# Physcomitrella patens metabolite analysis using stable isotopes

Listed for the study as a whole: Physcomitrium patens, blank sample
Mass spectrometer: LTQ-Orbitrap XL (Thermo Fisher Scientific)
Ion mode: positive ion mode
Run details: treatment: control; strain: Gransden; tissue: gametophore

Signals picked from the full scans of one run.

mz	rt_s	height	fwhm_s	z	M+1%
457.207	1408	1.6e6	11	1	25
182.190	1411	3.5e7	4	1	14
651.266	1413	1.7e7	9	1	36
434.196	1416	1.2e6	8	1	15
354.176	1417	1.2e6	6	1	14
172.133	1419	2.3e6	8	-	-
473.202	1422	7.9e6	9	1	25
207.138	1422	5.7e6	9	1	14
490.229	1422	5.2e6	9	1	23
225.149	1422	2.6e6	9	1	13
455.191	1422	1.1e6	9	1	21
1107.466	1424	2.3e6	10	1	63
409.207	1426	1.9e6	26	1	21
430.244	1426	9.8e5	9	1	26
636.274	1427	2.4e7	29	1	20
172.133	1427	3.7e6	17	1	9
391.196	1427	1.7e6	26	1	19
241.204	1433	1.6e6	9	2	27
652.298	1436	1.5e6	23	1	34
1269.536	1438	1.8e6	22	1	78
388.160	1447	4.4e6	9	1	19
377.174	1447	1.2e6	8	1	17
651.266	1451	2.4e6	24	1	37
417.176	1452	9.6e5	9	1	22
1115.063	1458	2.8e6	14	1	10
1115.263	1458	2.0e6	14	1	7
1114.863	1460	2.6e6	10	1	19
1114.663	1460	2.1e6	14	1	44
1114.462	1460	1.3e6	14	1	107
450.187	1465	2.0e7	9	1	24
899.367	1465	2.0e6	7	1	46
461.238	1474	1.4e6	9	1	25
561.302	1480	1.1e6	12	1	32
318.139	1484	2.8e6	16	2	39
428.228	1488	1.2e6	9	1	22
309.108	1490	2.9e6	10	1	14
652.298	1490	1.7e6	21	1	35
943.372	1491	1.3e6	10	1	49
635.271	1493	8.0e7	28	1	37
1269.535	1493	3.9e6	19	1	77
621.256	1501	1.3e6	23	1	34
732.324	1514	1.9e6	9	1	40
354.155	1516	1.9e6	9	1	18
557.259	1522	1.4e6	10	1	32
457.207	1524	1.0e7	13	1	25
322.165	1524	1.3e6	10	1	18
191.143	1527	3.5e6	11	1	15
474.234	1527	1.9e6	17	1	24
439.197	1527	1.5e6	11	1	25
539.249	1535	1.2e6	12	1	31
651.266	1543	3.0e6	10	1	36
459.223	1551	3.0e6	10	1	24
476.249	1551	1.8e6	10	1	23
441.212	1551	1.4e6	10	1	24
354.155	1552	1.6e6	8	1	18
633.256	1563	1.0e6	12	1	32
539.249	1566	3.0e6	10	1	30
539.249	1585	2.8e6	9	1	31
163.133	1587	1.9e6	13	1	9
651.266	1590	7.2e6	9	1	36
541.264	1590	1.3e6	9	1	27
557.259	1592	1.3e6	11	1	28
623.271	1601	1.4e7	11	1	36
197.117	1607	1.7e6	11	1	11
231.153	1607	9.8e5	10	1	12
633.256	1624	1.2e6	10	1	34
207.159	1628	2.2e6	12	1	10
252.217	1628	1.7e6	12	1	13
224.186	1628	1.2e6	12	1	10
274.165	1682	2.2e6	11	1	14
442.228	1711	2.5e7	10	1	20
866.423	1711	4.0e6	8	1	41
849.397	1711	3.9e6	8	1	41
351.129	1711	2.8e6	13	1	16
369.139	1711	2.5e6	13	1	16
249.060	1711	2.4e6	13	1	10
425.202	1711	1.6e6	13	1	22
470.260	1711	1.4e6	10	1	23
247.045	1711	9.6e5	13	1	10
317.123	1711	9.5e5	13	1	16
637.287	1736	1.9e6	12	1	36
539.249	1742	8.6e6	11	1	29
271.242	1743	2.7e6	9	1	19
619.276	1756	1.9e6	41	1	36
171.149	1760	1.6e6	6	-	-
171.149	1767	5.3e6	10	1	9
325.249	1777	9.8e5	10	1	18
264.232	1781	1.1e6	8	1	17
541.264	1781	1.0e6	8	1	30
539.249	1783	4.5e6	10	1	30
207.102	1789	1.5e6	11	1	13
271.242	1802	4.8e6	9	1	21
571.087	1807	3.1e6	14	1	32
334.186	1815	5.2e6	8	1	15
619.276	1815	3.7e6	18	1	36
207.102	1815	1.5e6	10	1	12
189.091	1815	1.3e6	8	1	14
225.112	1815	1.0e6	10	1	13
571.087	1837	2.4e6	14	1	33
573.103	1845	1.8e6	20	1	33
209.154	1865	1.4e6	12	1	15
244.191	1896	1.9e6	11	1	14
287.237	1918	2.2e6	13	1	23
1151.642	2040	4.8e6	14	3	197
864.484	2040	1.5e6	14	1	8
864.233	2040	1.5e6	14	2	69
615.405	2046	9.3e5	12	1	48
228.269	2070	1.7e6	10	1	17
187.126	2092	1.9e6	14	1	10
318.300	2099	3.1e6	9	1	20
1146.310	2111	1.6e6	15	3	184
228.196	2137	3.0e6	21	1	13
199.180	2142	9.1e6	14	1	12
291.196	2144	1.0e6	14	1	19
199.133	2155	1.4e6	14	1	13
291.196	2177	1.3e6	15	1	20
1098.335	2189	2.8e6	18	1	15
1098.085	2189	2.1e6	18	2	121
1098.836	2189	1.7e6	18	1	4
387.180	2221	1.1e7	14	1	24
404.207	2221	4.0e6	14	1	24
790.380	2221	3.4e6	14	1	49
432.238	2221	2.0e6	16	1	27
489.227	2221	1.4e6	10	1	33
249.206	2233	4.4e6	20	1	13
294.264	2233	1.5e6	20	1	15
266.233	2233	1.3e6	20	1	15
219.187	2262	1.1e6	14	1	12
599.409	2282	9.6e6	19	1	43
225.196	2284	1.4e7	13	1	13
449.385	2284	3.6e6	11	1	29
1133.678	2309	3.2e6	24	3	194
330.337	2311	1.9e6	12	1	21
850.761	2311	1.0e6	24	2	69
851.012	2311	9.6e5	24	1	8
679.390	2316	1.1e6	12	1	37
1160.636	2352	2.0e6	21	2	71
1160.385	2352	1.4e6	21	2	140
502.293	2367	1.4e6	12	1	27
471.295	2370	2.3e6	12	1	28
506.333	2370	9.5e5	14	1	27
520.340	2386	6.0e6	13	1	28
544.340	2390	3.2e6	10	1	30
275.201	2390	2.0e6	15	1	20
502.293	2398	1.7e6	12	1	27
655.390	2408	1.2e6	13	1	35
215.158	2423	4.8e6	13	1	11
544.340	2423	3.2e6	13	1	30
520.340	2425	1.4e6	13	1	27
599.409	2441	1.1e7	13	1	43
284.331	2450	1.7e6	9	1	20
271.242	2470	1.8e7	16	1	21
289.253	2470	3.2e6	16	1	21
1128.347	2470	1.3e6	47	3	188
358.368	2482	2.8e6	13	1	23
374.363	2493	1.1e6	11	1	24
440.410	2497	1.6e6	11	1	29
454.293	2504	4.6e6	14	1	23
583.414	2537	1.5e7	14	1	44
496.340	2538	1.6e7	14	1	26
522.356	2567	1.8e6	12	1	28
287.237	2613	1.0e6	16	1	21
468.441	2645	1.9e6	9	1	31
200.201	2657	1.7e7	12	1	13
594.378	2727	2.7e6	17	1	31
440.360	2756	1.1e6	12	1	23
601.427	2766	1.4e6	12	1	42
583.417	2766	1.3e6	12	1	43
396.333	2768	1.1e6	12	1	21
618.430	2768	9.5e5	17	1	36
295.228	2776	9.4e5	14	1	19
327.233	2790	1.0e6	14	1	24
666.436	2817	1.3e6	14	1	34
338.343	2821	1.5e6	21	1	24
686.449	2842	9.5e5	14	1	37
583.423	2844	1.1e6	21	1	44
338.346	2856	2.2e6	47	-	-
791.487	2885	9.4e5	20	1	46
796.484	2908	1.5e6	15	1	43
747.510	2945	1.0e6	12	1	48
684.429	2950	1.3e6	17	1	40
226.160	2964	2.4e6	14	1	18
228.233	2971	2.1e6	7	1	15
228.236	2978	6.8e6	14	1	14
838.536	2982	1.3e6	18	1	48
409.280	3001	2.8e6	16	1	28
599.418	3012	1.9e6	42	1	45
715.451	3024	1.3e6	14	1	44
274.163	3029	2.9e6	11	1	22
726.479	3052	1.2e6	34	1	41
367.269	3069	9.5e5	14	1	29
823.549	3076	1.3e6	12	1	56
619.444	3098	1.5e6	12	1	31
618.437	3100	9.7e5	16	-	-
280.268	3107	3.9e6	14	1	19
375.274	3124	1.6e6	14	1	29
618.437	3128	9.8e5	21	1	46
393.285	3138	1.8e6	12	1	29
599.416	3244	1.6e7	35	1	48
583.423	3268	1.4e6	28	1	43
282.226	3275	1.1e7	16	1	22
609.281	3279	1.1e6	13	1	18
609.281	3311	1.3e6	23	1	37
282.284	3319	5.2e6	17	1	19
593.285	3385	8.0e6	18	1	39
782.554	3407	1.3e6	14	1	46
787.509	3407	1.1e6	14	1	50
599.419	3409	1.5e6	12	1	45
184.989	3413	1.9e6	5	-	-
